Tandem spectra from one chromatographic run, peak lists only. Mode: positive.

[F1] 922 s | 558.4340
strong (>30%): 57.072 70.068 89.062 133.089
medium (5-30%): 64.980 69.047 71.088 87.047 105.073 259.175

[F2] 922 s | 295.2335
strong (>30%): 57.072 69.072 71.088 81.072 83.088 95.088 109.104 167.023 185.034 237.138

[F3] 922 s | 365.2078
strong (>30%): 57.072 95.018 95.088 151.028 153.043 167.023 169.039 185.034 237.139 321.234

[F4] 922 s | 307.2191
strong (>30%): 57.072 67.056 69.072 71.088 81.072 83.088 95.088 109.104 167.023 237.139

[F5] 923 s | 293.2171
strong (>30%): 57.072 69.072 71.088 81.072 83.088 95.088 109.104 141.130 167.023 237.138

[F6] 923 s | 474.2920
strong (>30%): 57.072 69.047 70.067 71.088 89.062 105.073 133.089 229.007 318.248 379.323

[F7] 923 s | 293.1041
strong (>30%): 57.072 69.072 71.088 81.072 83.088 95.088 109.104 141.130 167.023 237.138

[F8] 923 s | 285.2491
strong (>30%): 57.072 67.056 69.072 71.088 81.072 83.088 95.088 97.104 109.104 123.120

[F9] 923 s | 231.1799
strong (>30%): 57.072 69.072 81.072 83.088 91.057 95.088 97.103 109.104 121.104 123.119

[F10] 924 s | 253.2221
strong (>30%): 57.072 67.056 69.072 81.072 83.088 95.088 97.103 109.104 123.119 135.120

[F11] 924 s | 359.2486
strong (>30%): 57.072 95.019 95.088 151.028 153.043 167.023 169.039 185.034 237.139 321.234

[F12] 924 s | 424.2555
strong (>30%): 57.072 69.047 70.067 83.088 89.062 95.088 133.089 229.007 293.215 379.322

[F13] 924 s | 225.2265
strong (>30%): 57.072 67.056 69.072 81.072 83.088 95.088 97.103 109.104 123.119 135.120

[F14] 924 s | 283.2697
strong (>30%): 57.072 67.056 69.072 81.072 83.088 95.088 97.104 109.104 123.120 271.232

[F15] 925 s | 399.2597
strong (>30%): 55.056 57.072 83.088 101.099 199.078 293.215 299.168
medium (5-30%): 89.062 229.007 379.322

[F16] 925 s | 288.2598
strong (>30%): 57.072 67.056 69.072 71.088 81.072 83.088 95.088 97.104 109.104 199.077

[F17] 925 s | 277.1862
strong (>30%): 57.072 69.072 81.072 83.088 95.088 109.104 199.077
medium (5-30%): 55.056 97.104 101.098

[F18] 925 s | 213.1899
strong (>30%): 83.088 199.077
medium (5-30%): 55.056 57.072 69.072 81.072 95.088 97.103 101.098 109.104

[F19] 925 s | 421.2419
strong (>30%): 55.056 57.072 83.088 101.099 199.078 421.241
medium (5-30%): 98.987 143.014 299.168 399.259

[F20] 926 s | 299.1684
strong (>30%): 57.072 83.088 199.077 299.167
medium (5-30%): 55.056 69.072 81.072 95.088 101.098 143.013

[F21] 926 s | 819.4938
strong (>30%): 421.242
medium (5-30%): 146.985 199.078 221.060 299.168 321.151 399.260 422.245
weak (<5%): 57.072 203.049

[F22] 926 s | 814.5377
strong (>30%): 421.242
medium (5-30%): 146.985 199.078 221.060 299.169 321.151 399.260 422.245
weak (<5%): 57.072 203.049

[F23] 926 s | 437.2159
strong (>30%): 55.056 57.072 83.088 199.077 421.240
medium (5-30%): 98.987 101.098 143.013 299.167 399.257

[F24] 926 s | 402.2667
strong (>30%): 55.056 57.072 83.088 199.077 299.167
medium (5-30%): 59.051 98.987 101.098 143.013 399.257

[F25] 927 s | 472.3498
strong (>30%): 399.259 421.241
medium (5-30%): 146.985 199.077 221.060 299.168 321.150 400.262 422.245
weak (<5%): 74.099

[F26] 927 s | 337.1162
strong (>30%): 57.072 83.088 199.077 299.167
medium (5-30%): 55.056 59.051 98.986 101.098 143.013 146.984

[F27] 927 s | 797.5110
strong (>30%): 421.242
medium (5-30%): 146.985 199.078 221.060 299.168 321.151 399.259 422.245
weak (<5%): 57.072 203.049

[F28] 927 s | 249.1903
strong (>30%): 199.077
medium (5-30%): 55.056 57.072 69.072 81.072 83.088 95.088 101.098 143.013 200.080

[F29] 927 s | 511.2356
strong (>30%): 399.259 421.242
medium (5-30%): 57.072 74.099 89.062 119.089 199.078 299.168 400.263 422.245

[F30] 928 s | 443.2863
strong (>30%): 55.056 57.072 83.088 101.099 199.077 421.241
medium (5-30%): 98.987 143.013 299.168 399.258

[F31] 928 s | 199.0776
strong (>30%): 199.077
medium (5-30%): 57.072 69.072 81.072 83.088 85.103 95.088 97.104 101.098 109.104

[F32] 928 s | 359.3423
strong (>30%): 57.072 83.088 101.099 199.077 299.168
medium (5-30%): 55.056 143.013 167.023 185.034 237.139

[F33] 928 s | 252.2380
strong (>30%): 57.072 83.088 95.088 199.077
medium (5-30%): 55.056 69.072 81.072 85.103 101.099 109.104

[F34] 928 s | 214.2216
strong (>30%): 57.072 83.088 199.077
medium (5-30%): 69.072 81.072 85.103 95.088 97.104 101.099 109.104

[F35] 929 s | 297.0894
strong (>30%): 57.072 83.088 101.099 199.077
medium (5-30%): 55.056 81.072 95.088 109.104 167.023 237.138

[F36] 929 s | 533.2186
strong (>30%): 119.089 393.155 421.242
medium (5-30%): 57.072 83.052 89.062 91.057 133.089 215.052 511.236

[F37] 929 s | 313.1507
strong (>30%): 57.072 81.072 83.088 95.088 167.023 185.034 199.077 237.138 299.168 303.223

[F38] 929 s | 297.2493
strong (>30%): 57.072 67.056 69.072 81.072 83.088 95.088 109.104 167.023 199.077 237.139

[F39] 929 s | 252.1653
strong (>30%): 57.072 69.072 71.088 81.072 83.088 95.088 97.104 109.104 199.077 252.165

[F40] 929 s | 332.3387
strong (>30%): 57.072 83.088 151.027 167.023 169.038 185.034 199.077 237.139 303.223 321.234

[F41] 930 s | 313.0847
strong (>30%): 57.072 81.072 83.088 95.088 109.104 151.028 167.023 169.039 199.078 237.139

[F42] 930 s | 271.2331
strong (>30%): 57.072 67.056 69.072 71.088 81.072 83.088 95.088 97.104 109.104 252.164

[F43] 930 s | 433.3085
strong (>30%): 57.072 83.088 89.062 101.099 199.078 245.108 351.152 379.322
medium (5-30%): 55.056 69.047

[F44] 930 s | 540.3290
strong (>30%): 57.072 70.068 83.052 89.062 119.089 133.089 219.180 245.108 339.258 351.152

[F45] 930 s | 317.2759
strong (>30%): 57.072 69.072 81.072 83.088 95.088 109.104 167.023 169.038 185.034 237.139

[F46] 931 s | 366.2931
strong (>30%): 57.072 95.019 95.088 151.028 167.023 169.039 185.034 237.139 321.234 339.258

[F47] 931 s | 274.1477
strong (>30%): 57.072 67.056 69.072 71.088 81.072 83.088 95.088 97.104 109.104 252.164

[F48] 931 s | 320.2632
strong (>30%): 57.072 69.072 81.072 83.088 95.088 109.104 167.023 185.034 237.139 303.223

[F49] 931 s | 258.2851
strong (>30%): 57.072 67.056 69.072 81.072 83.088 95.088 97.104 109.104 123.119 252.164

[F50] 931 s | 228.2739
strong (>30%): 57.072 69.072 71.088 81.072 83.088 95.088 97.103 109.104 123.119 127.114

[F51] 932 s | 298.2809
strong (>30%): 57.072 67.056 69.072 71.088 81.072 83.088 95.088 97.104 109.104 237.138

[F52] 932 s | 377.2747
strong (>30%): 57.072 95.019 151.028 153.043 167.023 169.039 185.034 237.139 321.234 339.258

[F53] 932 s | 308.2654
strong (>30%): 57.072 69.072 81.072 83.088 95.088 109.104 167.023 185.034 237.139 303.223

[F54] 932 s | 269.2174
strong (>30%): 57.072 69.072 71.088 81.072 83.088 95.088 97.104 109.104 123.120 237.138

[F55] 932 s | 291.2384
strong (>30%): 57.072 69.072 81.072 83.088 95.088 97.104 109.104 167.023 185.033 237.138

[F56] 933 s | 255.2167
strong (>30%): 57.072 69.072 71.088 81.072 83.088 95.088 97.104 109.104 123.120 237.138

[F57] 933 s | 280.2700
strong (>30%): 57.072 58.067 69.072 81.072 83.088 95.088 109.104 167.022 237.138 258.284

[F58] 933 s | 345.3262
strong (>30%): 73.049 91.060 151.028 153.043 167.023 169.038 185.034 237.139 299.068 321.234

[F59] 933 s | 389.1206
strong (>30%): 73.049 91.060 151.028 153.043 167.023 169.039 185.034 237.139 285.016 321.234

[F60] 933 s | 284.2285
strong (>30%): 57.072 58.067 73.049 81.072 91.060 95.088 167.023 223.068 237.138 281.056

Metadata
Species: Buttiauxella noackiae
Instrument: Q Exactive
Preparation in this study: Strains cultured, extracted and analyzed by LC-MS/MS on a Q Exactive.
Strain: NSW 11
Project: Tiny Earth JGI strains Batch 1
